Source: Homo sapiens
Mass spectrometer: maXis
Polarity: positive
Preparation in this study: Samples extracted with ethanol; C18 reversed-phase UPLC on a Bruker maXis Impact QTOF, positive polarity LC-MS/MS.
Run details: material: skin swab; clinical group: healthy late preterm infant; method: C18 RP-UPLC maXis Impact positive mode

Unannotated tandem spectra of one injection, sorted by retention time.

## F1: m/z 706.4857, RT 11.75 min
strong (>30%): 706.4849
weak (<5%): 117.0922 175.1349 186.1256 313.2017 331.2125 351.2287 365.1371 371.2440 380.2491 380.7500 389.2525 409.2684 409.7707 438.2887 438.7935 447.2944 467.3107 467.8116 487.3263 496.3302 496.8335 505.3347 525.3504 525.8497 554.3718 554.8754 563.3804 564.3851 583.3936 621.4197 622.4292 679.4636 680.4666

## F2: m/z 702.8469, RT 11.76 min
strong (>30%): 117.0912 157.1041 313.1994 351.2292 371.2454 380.2466 389.2538 409.2688 409.7719 438.2921 438.7895 447.2953 467.3134 467.8145 496.3316 496.8322 505.3382 525.3525 525.8539 554.3727 554.8841 563.3751 621.4220 679.4633 680.4658
medium (5-30%): 175.1335 186.1266 365.1418 380.7484 448.2979 468.3171 506.3422 526.3552 583.3977 583.8969

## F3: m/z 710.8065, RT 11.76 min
strong (>30%): 707.1530 707.4864
medium (5-30%): 365.1404 706.4912 706.8173 707.8226 708.1588
weak (<5%): 481.2338 707.4046 708.4911

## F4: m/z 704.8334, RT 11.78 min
strong (>30%): 186.1248 351.2265 365.1379 380.2462 389.2539 409.2694 438.2896 438.7920 447.2964 467.3116 467.8123 496.3313 496.8314 505.3358 525.3531 554.3752 563.3785 621.4180 679.4647
medium (5-30%): 117.0913 175.1339 215.1470 313.1998 371.2440 380.7495 409.7676 525.8569 554.8777 583.3918 612.4182 680.4648

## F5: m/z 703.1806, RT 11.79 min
strong (>30%): 186.1252 313.1994 365.1400 371.2407 380.2473 389.2533 409.2691 409.7699 438.2891 438.7914 447.2954 467.3106 467.8112 496.3307 496.8339 505.3339 525.3517 525.8533 554.3729 554.8763 563.3798 621.4201 679.4579
medium (5-30%): 117.0911 175.1320 233.1770 331.2118 342.2231 351.2224 380.7501 468.3092 564.3817 583.3958 612.4114 622.4272 680.4689

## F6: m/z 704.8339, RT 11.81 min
strong (>30%): 186.1271 351.2286 365.1376 380.2468 389.2530 409.2683 438.2904 438.7899 447.2957 467.3115 467.8142 496.3345 505.3368 525.3541 525.8529 554.3732 563.3795 621.4205 679.4630
medium (5-30%): 117.0919 175.1330 244.1674 313.2010 371.2422 380.7488 409.7712 429.2847 496.8332 554.8760 583.3959 612.4150 680.4648

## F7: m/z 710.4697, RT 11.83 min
strong (>30%): 706.8196 707.1536 707.4882
medium (5-30%): 706.4852 707.8248
weak (<5%): 365.1404 706.1473 708.1602

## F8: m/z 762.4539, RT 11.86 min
strong (>30%): 706.1507 706.4830 706.8188 707.1539
medium (5-30%): 707.4861
weak (<5%): 705.9427 706.3375 706.7444 707.8216

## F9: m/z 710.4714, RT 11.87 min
strong (>30%): 706.8190 707.1530 707.4863
medium (5-30%): 706.4822 707.8206
weak (<5%): 365.1395 708.1580

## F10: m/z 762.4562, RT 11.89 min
strong (>30%): 706.1513 706.4849 706.8168 707.1560
medium (5-30%): 707.4828
weak (<5%): 706.6981 707.0347 707.3102 707.8240

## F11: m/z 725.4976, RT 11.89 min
strong (>30%): 725.4973
medium (5-30%): 389.2468 409.2719 706.1498 706.8228
weak (<5%): 447.2989 496.3360 563.3834 679.4679 706.4528 707.1402

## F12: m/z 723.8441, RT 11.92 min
strong (>30%): 157.1208 380.2473 389.2527 409.2706 409.7735 438.2940 438.7911 467.3076 525.8611 554.3648 554.8866 563.3759 583.3939 679.4615 706.1555 706.4867

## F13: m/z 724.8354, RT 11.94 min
strong (>30%): 115.0743 389.2459 409.2672 438.2848 438.7765 447.2936 467.3080 496.3311 505.3399 525.3638 525.8548 554.3705 563.3767 583.3952 621.4223 641.4392 679.4554 706.1482 706.4841 709.8124

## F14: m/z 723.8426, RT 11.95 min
strong (>30%): 186.1260 351.2265 380.2520 409.2664 438.2851 438.7870 447.2950 467.3114 467.8173 496.3322 496.8169 505.3380 525.3648 563.3806 583.3932 621.4219 679.4548 706.1479 706.8202
medium (5-30%): 706.4811

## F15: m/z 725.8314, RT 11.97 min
strong (>30%): 725.8298
medium (5-30%): 409.2698
weak (<5%): 115.0727 174.0724 175.1336 186.1243 273.1922 331.2134 351.2275 371.2502 380.2413 389.2553 409.2372 409.7749 438.2844 438.7911 445.2782 447.2900 467.3064 467.8162 496.3337 505.3345 525.3452 525.8540 554.3723 563.3813 564.3809 679.4568 706.1537 706.8214 724.1710 724.2511

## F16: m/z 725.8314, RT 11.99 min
strong (>30%): 725.8307
medium (5-30%): 438.2896
weak (<5%): 117.0909 157.1042 313.2014 351.2183 371.2419 380.2400 389.2555 409.2616 409.7639 438.7863 447.2970 467.3119 467.8151 496.3301 496.8315 505.3452 506.3317 525.3557 526.3481 554.3733 554.8675 563.3740 564.3806 583.4092 621.4223 622.4211 679.4649 706.1527 720.6309

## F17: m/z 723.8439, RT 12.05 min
strong (>30%): 157.1048 186.1248 247.8276 351.2256 371.2386 380.2453 380.7562 389.2523 409.2326 409.2660 438.2889 438.7978 447.2862 467.3068 467.8113 496.3311 496.8259 505.3309 525.3541 525.8456 554.8668 563.3780 583.4028 621.4274 641.4337 679.4601
medium (5-30%): 232.1149 409.7665 554.3762 680.4511

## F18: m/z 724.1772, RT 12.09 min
strong (>30%): 117.0886 175.1348 244.1690 380.2472 380.7534 389.2548 409.2649 438.2896 438.7830 447.2889 467.3111 467.8106 496.3357 496.8372 505.3361 525.3478 563.3823 621.4177 679.4590
medium (5-30%): 337.1043 408.2556 409.7616 525.8451 554.3799 563.3470 720.1203

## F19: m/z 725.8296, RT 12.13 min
strong (>30%): 725.8294
weak (<5%): 117.0917 157.1234 233.1758 342.2200 351.2257 380.2458 389.2471 409.2663 429.2755 438.2885 438.7903 439.2899 447.2889 467.3104 467.8171 496.3311 496.8286 505.3353 525.3460 525.8547 554.3770 554.8723 563.3754 583.3962 613.4165 621.4177 679.4628

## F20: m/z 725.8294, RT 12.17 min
strong (>30%): 725.8280
weak (<5%): 99.0794 186.1246 216.9218 226.9541 252.8762 313.2001 320.8630 380.2482 389.2536 409.2690 438.2934 438.7904 447.2868 448.2936 467.3113 467.8165 495.8256 496.3299 496.8313 505.3317 525.3522 525.8563 554.3679 563.3746 621.4200 679.4623 706.1498 706.4698 706.8195 707.1542

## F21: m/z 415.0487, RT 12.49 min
strong (>30%): 149.0598 283.0274
medium (5-30%): 105.0339 150.0668 150.9822 195.0103 212.9856 239.0018
weak (<5%): 168.9976 177.0000 194.9729 220.9863 230.9975 239.9994 265.0141 284.0298 415.0470

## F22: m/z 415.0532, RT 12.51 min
strong (>30%): 105.0348 149.0614 283.0303
medium (5-30%): 150.0660 150.9849 168.9989 195.0144 212.9885 231.0005 239.0029 240.0085
weak (<5%): 106.0375 177.0031 182.9754 194.9764 196.0176 213.9930 220.9934 257.0125 265.0211 336.8163 343.0354 415.0535
